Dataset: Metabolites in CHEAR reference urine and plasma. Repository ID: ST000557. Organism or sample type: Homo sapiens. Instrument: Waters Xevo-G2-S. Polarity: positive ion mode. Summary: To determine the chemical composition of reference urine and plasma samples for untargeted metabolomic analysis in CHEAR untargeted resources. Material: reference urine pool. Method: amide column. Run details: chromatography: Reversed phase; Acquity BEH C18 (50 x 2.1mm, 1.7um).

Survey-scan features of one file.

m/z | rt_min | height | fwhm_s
275.958 | 7.13 | 4.3e3 | 13
224.990 | 7.13 | 3.0e3 | 19
111.008 | 7.13 | 2.2e3 | 12
223.989 | 7.15 | 8.9e3 | 27
204.997 | 7.15 | 1.7e3 | 20
202.999 | 7.17 | 1.1e4 | 47
225.988 | 7.17 | 2.7e3 | 18
111.012 | 7.17 | 2.2e3 | 25
207.986 | 7.18 | 5.4e3 | 32
384.959 | 7.18 | 2.6e3 | 11
129.015 | 7.18 | 2.6e3 | 29
123.041 | 7.18 | 2.3e3 | 26
259.949 | 7.20 | 2.1e3 | 9
204.991 | 7.20 | 1.7e3 | 13
112.006 | 7.22 | 1.8e3 | 23
204.000 | 7.30 | 2.2e3 | 19
368.949 | 7.34 | 1.7e3 | 10
189.045 | 7.39 | 1.7e3 | 7
259.949 | 7.42 | 1.8e3 | 12
222.011 | 7.46 | 1.8e3 | 14
259.946 | 7.49 | 1.9e3 | 10
627.211 | 7.49 | 1.6e3 | 7
255.940 | 7.58 | 2.8e3 | 33
111.020 | 7.58 | 2.7e3 | 25
234.951 | 7.61 | 6.3e3 | 8
170.038 | 7.63 | 1.6e3 | 4
137.988 | 7.65 | 7.1e3 | 24
182.985 | 7.66 | 1.8e4 | 26
141.959 | 7.66 | 8.3e3 | 24
287.887 | 7.68 | 2.0e3 | 12
291.894 | 7.68 | 1.8e3 | 15
110.020 | 7.71 | 1.1e4 | 23
193.929 | 7.71 | 2.1e3 | 16
253.955 | 7.71 | 1.7e3 | 11
234.960 | 7.73 | 2.8e3 | 7
252.068 | 7.73 | 2.7e3 | 50
110.522 | 7.73 | 1.7e3 | 20
144.983 | 7.79 | 2.9e3 | 34
190.977 | 7.79 | 2.6e3 | 7
149.953 | 7.80 | 2.5e3 | 10
